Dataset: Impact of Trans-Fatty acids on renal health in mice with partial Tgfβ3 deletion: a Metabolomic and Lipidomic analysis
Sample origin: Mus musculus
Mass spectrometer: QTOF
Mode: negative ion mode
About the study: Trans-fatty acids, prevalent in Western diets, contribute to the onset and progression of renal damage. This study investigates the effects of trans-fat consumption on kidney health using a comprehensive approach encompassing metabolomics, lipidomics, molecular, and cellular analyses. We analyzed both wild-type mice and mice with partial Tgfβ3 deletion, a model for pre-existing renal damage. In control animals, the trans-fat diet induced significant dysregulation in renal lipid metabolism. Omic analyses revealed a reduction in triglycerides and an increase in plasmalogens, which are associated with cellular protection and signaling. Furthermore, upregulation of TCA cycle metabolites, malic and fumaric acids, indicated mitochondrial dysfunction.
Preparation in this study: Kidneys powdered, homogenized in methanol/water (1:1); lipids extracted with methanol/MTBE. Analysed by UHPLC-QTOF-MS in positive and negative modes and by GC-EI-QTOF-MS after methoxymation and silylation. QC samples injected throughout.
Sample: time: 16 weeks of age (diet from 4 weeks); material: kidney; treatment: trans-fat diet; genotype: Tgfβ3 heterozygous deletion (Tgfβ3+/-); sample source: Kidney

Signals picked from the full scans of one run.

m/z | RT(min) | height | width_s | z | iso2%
896.588 | 11.35 | 8.7e2 | 16 | 1 | -
352.858 | 11.36 | 1.7e3 | 32 | - | -
881.524 | 11.40 | 3.1e3 | 36 | 1 | -
748.559 | 11.40 | 2.3e3 | 31 | - | -
339.988 | 11.40 | 1.7e3 | 248 | - | -
499.969 | 11.40 | 8.8e2 | 53 | - | -
846.500 | 11.41 | 3.6e3 | 14 | 1 | 23
974.602 | 11.41 | 2.8e3 | 15 | 1 | 23
891.478 | 11.41 | 1.5e3 | 29 | - | -
949.511 | 11.41 | 1.4e3 | 29 | 1 | -
909.625 | 11.41 | 9.9e2 | 15 | - | -
797.517 | 11.43 | 1.5e3 | 40 | - | -
865.502 | 11.43 | 1.3e3 | 32 | - | -
860.610 | 11.46 | 2.2e3 | 21 | 1 | -
181.926 | 11.46 | 1.5e3 | 142 | - | -
735.522 | 11.46 | 1.3e3 | 25 | - | -
876.500 | 11.46 | 1.3e3 | 33 | 1 | -
355.987 | 11.46 | 1.1e3 | 225 | - | -
714.552 | 11.48 | 1.9e3 | 12 | 1 | -
890.472 | 11.50 | 2.2e3 | 22 | - | -
875.507 | 11.50 | 1.3e3 | 33 | - | -
760.558 | 11.51 | 2.9e3 | 11 | 1 | -
943.494 | 11.51 | 9.3e2 | 31 | - | -
818.066 | 11.53 | 2.0e3 | 242 | - | -
841.501 | 11.53 | 1.7e3 | 31 | 1 | -
146.958 | 11.55 | 1.2e3 | 25 | - | -
596.010 | 11.58 | 1.7e3 | 165 | - | -
554.479 | 11.58 | 1.4e3 | 15 | 1 | -
160.976 | 11.60 | 9.0e2 | 14 | - | -
292.983 | 11.61 | 1.0e3 | 81 | - | -
956.967 | 11.63 | 1.0e3 | 399 | - | -
818.505 | 11.65 | 2.3e3 | 34 | - | -
413.003 | 11.65 | 1.4e3 | 173 | - | -
220.976 | 11.66 | 3.1e3 | 261 | - | -
672.027 | 11.70 | 1.2e3 | 159 | - | -
814.106 | 11.71 | 9.5e2 | 250 | - | -
140.900 | 11.73 | 1.0e3 | 179 | - | -
129.867 | 11.73 | 8.7e2 | 141 | - | -
765.575 | 11.75 | 2.5e3 | 24 | 1 | -
381.987 | 11.75 | 1.7e3 | 256 | - | -
256.935 | 11.75 | 1.6e3 | 161 | - | -
770.506 | 11.76 | 3.1e3 | 48 | - | -
299.935 | 11.76 | 2.9e3 | 165 | - | -
734.553 | 11.80 | 3.7e3 | 23 | 1 | -
801.537 | 11.80 | 9.0e2 | 38 | 1 | -
449.971 | 11.81 | 2.2e3 | 133 | - | -
763.560 | 11.85 | 2.9e3 | 23 | - | -
746.045 | 11.85 | 1.3e3 | 50 | - | -
160.842 | 11.85 | 1.2e3 | 33 | - | -
110.979 | 11.88 | 1.5e3 | 8 | - | -
1049.936 | 11.88 | 8.8e2 | 388 | - | -
330.953 | 11.90 | 1.8e3 | 156 | - | -
293.987 | 11.91 | 1.8e3 | 242 | - | -
316.948 | 11.91 | 1.4e3 | 203 | - | -
363.928 | 11.91 | 1.2e3 | 154 | - | -
385.981 | 11.93 | 3.1e3 | 246 | - | -
522.992 | 11.93 | 1.1e3 | 180 | - | -
374.955 | 11.95 | 2.5e3 | 160 | - | -
189.932 | 11.95 | 9.0e2 | 207 | - | -
448.976 | 11.96 | 1.5e3 | 134 | - | -
180.917 | 11.96 | 1.2e3 | 96 | - | -
521.992 | 11.98 | 2.2e3 | 161 | - | -
459.004 | 11.98 | 2.1e3 | 244 | - | -
292.987 | 11.98 | 8.8e2 | 10 | - | -
219.968 | 12.03 | 1.6e3 | 176 | - | -
326.904 | 12.05 | 9.8e2 | 57 | - | -
254.937 | 12.06 | 3.5e3 | 167 | - | -
295.992 | 12.06 | 1.3e3 | 212 | - | -
804.529 | 12.08 | 1.4e3 | 19 | - | -
329.958 | 12.08 | 1.4e3 | 44 | - | -
878.088 | 12.08 | 1.1e3 | 181 | - | -
294.954 | 12.08 | 1.0e3 | 49 | - | -
402.976 | 12.08 | 1.0e3 | 205 | - | -
183.012 | 12.08 | 1.0e3 | 64 | - | -
295.991 | 12.08 | 1.0e3 | 7 | - | -
365.922 | 12.08 | 9.9e2 | 60 | - | -
832.506 | 12.08 | 8.9e2 | 23 | - | -
855.502 | 12.10 | 1.9e3 | 21 | 1 | 24
698.557 | 12.10 | 1.8e3 | 12 | 1 | -
812.549 | 12.10 | 1.1e3 | 14 | - | -
301.932 | 12.13 | 1.5e3 | 67 | - | -
352.860 | 12.13 | 1.5e3 | 46 | - | -
748.513 | 12.13 | 1.4e3 | 40 | - | -
289.907 | 12.13 | 9.2e2 | 15 | - | -
108.989 | 12.15 | 1.0e3 | 72 | - | -
146.961 | 12.16 | 9.6e2 | 5 | - | -
597.485 | 12.18 | 3.1e3 | 14 | 1 | -
650.458 | 12.20 | 1.0e3 | 21 | - | -
664.430 | 12.20 | 9.9e2 | 27 | - | -
570.466 | 12.21 | 3.3e3 | 14 | 1 | 39
534.490 | 12.21 | 3.2e3 | 16 | 1 | -
659.355 | 12.25 | 1.1e3 | 15 | - | -
717.471 | 12.25 | 9.0e2 | 26 | - | -
378.919 | 12.26 | 1.7e3 | 155 | - | -
180.900 | 12.26 | 1.1e3 | 38 | - | -
239.905 | 12.26 | 9.2e2 | 111 | - | -
160.976 | 12.26 | 8.8e2 | 13 | - | -
328.956 | 12.30 | 3.7e3 | 160 | - | -
447.975 | 12.30 | 3.4e3 | 220 | - | -
745.502 | 12.30 | 2.5e3 | 20 | 1 | -
771.564 | 12.31 | 2.1e3 | 20 | 1 | -
798.528 | 12.31 | 1.9e3 | 27 | - | -
256.952 | 12.33 | 9.0e2 | 27 | - | -
659.513 | 12.35 | 1.0e3 | 13 | - | -
759.564 | 12.35 | 9.0e2 | 11 | - | -
880.084 | 12.36 | 9.2e2 | 201 | - | -
158.893 | 12.36 | 9.0e2 | 44 | - | -
608.038 | 12.38 | 1.3e3 | 86 | - | -
209.928 | 12.38 | 9.9e2 | 90 | - | -
662.432 | 12.40 | 1.3e3 | 26 | - | -
682.057 | 12.40 | 1.3e3 | 164 | - | -
264.965 | 12.41 | 3.3e3 | 261 | - | -
648.481 | 12.41 | 1.2e3 | 27 | - | -
221.025 | 12.43 | 1.3e3 | 120 | - | -
739.535 | 12.45 | 2.6e3 | 30 | - | -
895.497 | 12.45 | 2.4e3 | 31 | 1 | -
751.576 | 12.45 | 2.2e3 | 22 | - | -
1029.467 | 12.45 | 1.4e3 | 27 | 1 | -
831.094 | 12.45 | 1.2e3 | 87 | 1 | -
1014.498 | 12.45 | 1.1e3 | 39 | - | -
873.507 | 12.45 | 9.6e2 | 31 | - | -
256.951 | 12.45 | 9.6e2 | 4 | - | -
828.095 | 12.46 | 3.8e3 | 207 | 1 | -
180.987 | 12.46 | 3.7e3 | 265 | - | -
960.476 | 12.46 | 3.1e3 | 27 | 1 | -
915.476 | 12.46 | 2.6e3 | 33 | - | -
861.544 | 12.46 | 2.1e3 | 27 | - | -
914.470 | 12.46 | 1.9e3 | 31 | - | -
1450.133 | 12.46 | 1.9e3 | 17 | 1 | 51
805.523 | 12.46 | 1.8e3 | 32 | 1 | -
831.508 | 12.46 | 1.7e3 | 56 | - | -
947.506 | 12.46 | 1.2e3 | 31 | - | -
888.495 | 12.46 | 1.0e3 | 31 | - | -
880.515 | 12.46 | 9.7e2 | 30 | - | -
982.458 | 12.48 | 2.1e3 | 29 | - | -
842.502 | 12.48 | 1.4e3 | 45 | - | -
863.538 | 12.48 | 1.3e3 | 27 | - | -
791.591 | 12.48 | 1.1e3 | 31 | - | -
600.520 | 12.48 | 1.1e3 | 13 | - | -
910.480 | 12.48 | 1.1e3 | 32 | - | -
889.123 | 12.48 | 1.0e3 | 154 | - | -
929.531 | 12.48 | 9.8e2 | 35 | 1 | 75
984.464 | 12.48 | 8.7e2 | 35 | - | -
568.495 | 12.50 | 2.3e3 | 11 | - | -
829.500 | 12.50 | 1.6e3 | 28 | - | -
832.523 | 12.50 | 1.5e3 | 22 | - | -
890.491 | 12.50 | 1.4e3 | 31 | 1 | -
1050.444 | 12.50 | 1.2e3 | 30 | 1 | 50
897.492 | 12.50 | 1.2e3 | 35 | 1 | -
123.005 | 12.50 | 1.2e3 | 62 | - | -
867.519 | 12.51 | 3.4e3 | 23 | - | -
945.510 | 12.51 | 3.2e3 | 30 | 1 | -
764.555 | 12.51 | 2.7e3 | 29 | - | -
879.515 | 12.51 | 2.7e3 | 24 | - | -
1019.513 | 12.51 | 2.4e3 | 31 | - | -
755.078 | 12.51 | 1.8e3 | 181 | - | -
253.920 | 12.51 | 1.6e3 | 45 | - | -
1028.462 | 12.51 | 1.6e3 | 34 | - | -
862.546 | 12.51 | 1.4e3 | 27 | - | -
534.020 | 12.51 | 1.3e3 | 246 | - | -
1087.498 | 12.51 | 9.8e2 | 42 | 1 | -
847.490 | 12.53 | 1.8e3 | 30 | 1 | -
906.537 | 12.53 | 1.5e3 | 30 | - | -
598.504 | 12.53 | 1.2e3 | 15 | - | -
901.501 | 12.53 | 1.0e3 | 20 | - | -
962.483 | 12.53 | 9.4e2 | 33 | - | -
680.058 | 12.55 | 2.5e3 | 255 | - | -
1013.497 | 12.55 | 2.2e3 | 32 | - | -
830.093 | 12.55 | 2.2e3 | 103 | - | -
90.998 | 12.55 | 1.8e3 | 92 | - | -
963.482 | 12.55 | 1.1e3 | 29 | 1 | -
935.501 | 12.55 | 8.9e2 | 29 | - | -
916.478 | 12.56 | 1.2e3 | 28 | - | -
1081.484 | 12.56 | 1.2e3 | 32 | - | -
889.497 | 12.58 | 1.1e3 | 39 | - | -
606.039 | 12.60 | 3.4e3 | 251 | - | -
983.462 | 12.60 | 1.8e3 | 31 | - | -
292.982 | 12.60 | 8.7e2 | 10 | - | -
265.972 | 12.61 | 1.8e3 | 249 | - | -
256.954 | 12.61 | 1.1e3 | 21 | - | -
738.539 | 12.63 | 2.8e3 | 17 | - | -
754.077 | 12.63 | 2.7e3 | 258 | - | -
760.590 | 12.63 | 9.1e2 | 8 | - | -
1020.517 | 12.65 | 1.3e3 | 37 | - | -
225.006 | 12.65 | 1.1e3 | 21 | - | -
180.913 | 12.65 | 9.1e2 | 13 | - | -
693.471 | 12.66 | 1.0e3 | 36 | - | -
843.517 | 12.70 | 3.4e3 | 34 | - | -
448.977 | 12.70 | 1.1e3 | 54 | - | -
456.006 | 12.71 | 8.7e2 | 12 | - | -
738.536 | 12.75 | 2.0e3 | 23 | - | -
1036.993 | 12.75 | 1.0e3 | 496 | - | -
433.966 | 12.75 | 9.9e2 | 68 | - | -
320.887 | 12.75 | 8.7e2 | 57 | - | -
244.973 | 12.76 | 9.8e2 | 53 | - | -
607.040 | 12.78 | 1.6e3 | 247 | - | -
821.517 | 12.78 | 1.6e3 | 42 | - | -
376.949 | 12.78 | 1.2e3 | 12 | - | -
1047.937 | 12.80 | 1.3e3 | 409 | - | -
294.994 | 12.81 | 3.7e3 | 247 | - | -
